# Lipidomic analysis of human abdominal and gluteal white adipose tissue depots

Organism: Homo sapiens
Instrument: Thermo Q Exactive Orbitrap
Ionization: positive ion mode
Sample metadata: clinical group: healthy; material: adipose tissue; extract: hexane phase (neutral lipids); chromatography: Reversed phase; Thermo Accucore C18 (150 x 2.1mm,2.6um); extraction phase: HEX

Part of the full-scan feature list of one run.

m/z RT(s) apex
420.332 1425 3.2e5
1076.977 1425 3.2e5
399.251 1425 2.7e5
252.189 1425 1.8e5
835.757 1428 1.9e5
577.520 1430 1.4e6
906.996 1430 1.2e6
1047.781 1430 9.8e5
906.571 1430 4.4e5
474.307 1430 4.3e5
300.290 1430 3.5e5
1105.736 1430 3.5e5
792.709 1430 3.2e5
336.311 1430 1.8e5
978.908 1433 7.6e5
570.458 1433 4.0e5
368.425 1433 2.6e5
613.561 1433 2.5e5
998.788 1433 2.0e5
702.537 1433 1.7e5
969.764 1436 1.0e6
1115.767 1436 6.3e5
972.764 1436 3.3e5
1183.758 1436 2.5e5
810.754 1436 2.4e5
255.232 1436 1.8e5
275.258 1436 1.3e5
867.779 1438 1.1e6
1156.031 1438 8.8e5
940.870 1438 8.2e5
996.779 1438 7.8e5
907.103 1438 3.5e5
863.790 1438 3.3e5
1037.749 1438 3.3e5
964.917 1438 1.9e5
268.212 1438 1.7e5
889.844 1441 1.3e6
291.253 1441 2.6e5
873.828 1444 1.2e6
452.323 1444 8.9e5
604.539 1444 3.1e5
963.795 1444 2.7e5
838.785 1444 2.4e5
1159.984 1444 2.3e5
923.805 1446 4.6e5
1143.026 1446 3.1e5
967.810 1446 3.0e5
1009.899 1446 2.5e5
256.264 1446 2.3e5
1008.896 1446 2.2e5
600.469 1446 2.1e5
766.693 1446 2.0e5
523.473 1446 1.7e5
365.106 1446 1.6e5
611.545 1446 1.3e5
977.851 1449 6.6e5
943.747 1449 6.5e5
1021.764 1449 6.4e5
551.504 1449 6.0e5
882.758 1449 5.3e5
952.890 1449 5.2e5
488.395 1449 5.2e5
1089.751 1449 4.4e5
837.773 1449 2.5e5
1133.968 1449 2.4e5
1037.929 1449 2.2e5
818.724 1449 2.1e5
639.576 1449 2.1e5
281.248 1449 1.4e5
364.343 1449 1.3e5
880.906 1451 1.4e6
395.364 1451 9.4e5
1040.997 1451 3.6e5
808.740 1451 2.4e5
834.757 1451 2.2e5
293.196 1451 2.1e5
1059.854 1451 1.9e5
1170.046 1451 1.6e5
769.710 1451 1.4e5
841.763 1454 5.2e5
680.481 1454 3.2e5
1117.012 1454 2.2e5
1018.885 1454 2.1e5
1039.945 1454 1.9e5
425.366 1454 1.1e5
937.780 1457 6.6e5
1183.059 1457 6.1e5
593.550 1457 2.8e5
439.383 1457 1.6e5
942.885 1459 1.5e6
941.795 1459 9.2e5
968.901 1459 6.5e5
950.899 1459 5.5e5
993.809 1459 4.2e5
1014.982 1459 3.7e5
864.769 1459 3.4e5
915.778 1459 3.4e5
563.541 1459 3.3e5
759.224 1459 2.0e5
298.347 1459 1.4e5
